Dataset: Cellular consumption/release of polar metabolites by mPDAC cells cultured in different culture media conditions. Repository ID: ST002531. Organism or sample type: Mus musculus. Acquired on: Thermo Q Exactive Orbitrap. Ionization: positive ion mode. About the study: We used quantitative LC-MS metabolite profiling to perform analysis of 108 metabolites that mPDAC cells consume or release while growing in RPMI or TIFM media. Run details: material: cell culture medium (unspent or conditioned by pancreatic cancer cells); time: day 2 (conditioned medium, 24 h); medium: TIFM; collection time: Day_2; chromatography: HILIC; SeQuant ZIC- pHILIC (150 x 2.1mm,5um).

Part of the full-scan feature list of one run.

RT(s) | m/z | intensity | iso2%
419 | 176.129 | 7.2e4 | -
419 | 500.891 | 5.6e4 | -
420 | 170.061 | 2.9e5 | -
420 | 199.108 | 2.4e5 | -
420 | 246.125 | 2.1e5 | -
420 | 206.115 | 1.9e5 | -
420 | 205.088 | 1.7e5 | -
420 | 238.181 | 1.5e5 | -
420 | 279.102 | 7.0e4 | -
420 | 89.217 | 6.1e4 | -
422 | 306.182 | 1.2e5 | -
422 | 753.799 | 8.7e4 | -
422 | 149.024 | 8.6e4 | -
423 | 150.054 | 5.6e5 | -
423 | 118.123 | 5.0e5 | -
423 | 158.081 | 8.2e4 | -
423 | 416.216 | 7.4e4 | -
423 | 259.191 | 7.0e4 | -
423 | 156.139 | 4.8e4 | -
424 | 384.323 | 1.5e5 | -
424 | 189.149 | 8.9e4 | -
424 | 865.304 | 8.8e4 | -
424 | 172.153 | 6.9e4 | -
424 | 250.989 | 5.1e4 | -
424 | 125.920 | 4.2e4 | -
425 | 166.054 | 1.5e5 | -
425 | 424.029 | 1.3e5 | -
426 | 638.021 | 1.1e5 | -
426 | 183.161 | 9.3e4 | -
426 | 252.054 | 8.0e4 | -
426 | 201.160 | 7.5e4 | -
426 | 224.279 | 5.7e4 | -
426 | 283.166 | 5.6e4 | -
426 | 395.815 | 4.4e4 | -
426 | 174.088 | 4.0e4 | -
427 | 155.155 | 2.2e5 | -
427 | 232.191 | 5.4e4 | -
427 | 157.049 | 4.9e4 | -
427 | 228.233 | 4.5e4 | -
429 | 147.077 | 1.6e5 | -
429 | 184.109 | 8.0e4 | -
429 | 230.114 | 7.9e4 | -
429 | 212.113 | 6.4e4 | -
429 | 83.171 | 5.6e4 | -
429 | 214.181 | 5.1e4 | -
429 | 391.962 | 5.0e4 | -
429 | 250.891 | 4.8e4 | -
429 | 284.198 | 4.6e4 | -
430 | 244.104 | 1.8e5 | -
430 | 212.106 | 1.2e5 | -
430 | 159.505 | 1.2e5 | -
430 | 152.032 | 9.9e4 | -
430 | 190.083 | 7.5e4 | -
430 | 168.066 | 6.4e4 | -
430 | 238.200 | 6.3e4 | -
430 | 380.132 | 6.2e4 | -
430 | 244.058 | 6.2e4 | -
430 | 113.048 | 5.9e4 | -
430 | 74.060 | 5.4e4 | -
430 | 236.074 | 4.9e4 | -
430 | 318.301 | 4.8e4 | -
430 | 180.676 | 4.4e4 | -
430 | 211.170 | 3.9e4 | -
431 | 171.077 | 9.0e5 | -
431 | 205.085 | 4.5e5 | -
431 | 138.055 | 2.6e5 | -
431 | 186.077 | 2.0e5 | -
431 | 102.128 | 1.6e5 | -
431 | 264.110 | 1.2e5 | -
431 | 267.079 | 1.1e5 | -
431 | 152.094 | 9.6e4 | -
431 | 163.108 | 9.6e4 | -
431 | 227.066 | 6.7e4 | -
431 | 140.119 | 5.9e4 | -
431 | 106.981 | 5.2e4 | -
431 | 131.017 | 4.8e4 | -
431 | 297.218 | 4.6e4 | -
432 | 222.098 | 7.7e5 | -
432 | 176.094 | 5.1e5 | -
432 | 348.067 | 3.3e5 | -
432 | 259.093 | 1.6e5 | -
432 | 280.140 | 1.3e5 | -
432 | 424.000 | 1.3e5 | -
432 | 342.203 | 1.1e5 | -
432 | 347.071 | 1.1e5 | -
432 | 212.088 | 9.1e4 | -
432 | 158.118 | 6.5e4 | -
432 | 188.445 | 5.3e4 | -
432 | 137.071 | 5.1e4 | -
432 | 405.201 | 4.8e4 | -
432 | 271.362 | 4.7e4 | -
432 | 211.764 | 4.0e4 | -
433 | 193.059 | 1.5e5 | -
433 | 285.107 | 1.2e5 | -
433 | 170.129 | 1.0e5 | -
433 | 426.045 | 9.5e4 | -
433 | 199.170 | 6.6e4 | -
433 | 171.138 | 6.5e4 | -
433 | 106.046 | 5.9e4 | -
433 | 294.444 | 4.5e4 | -
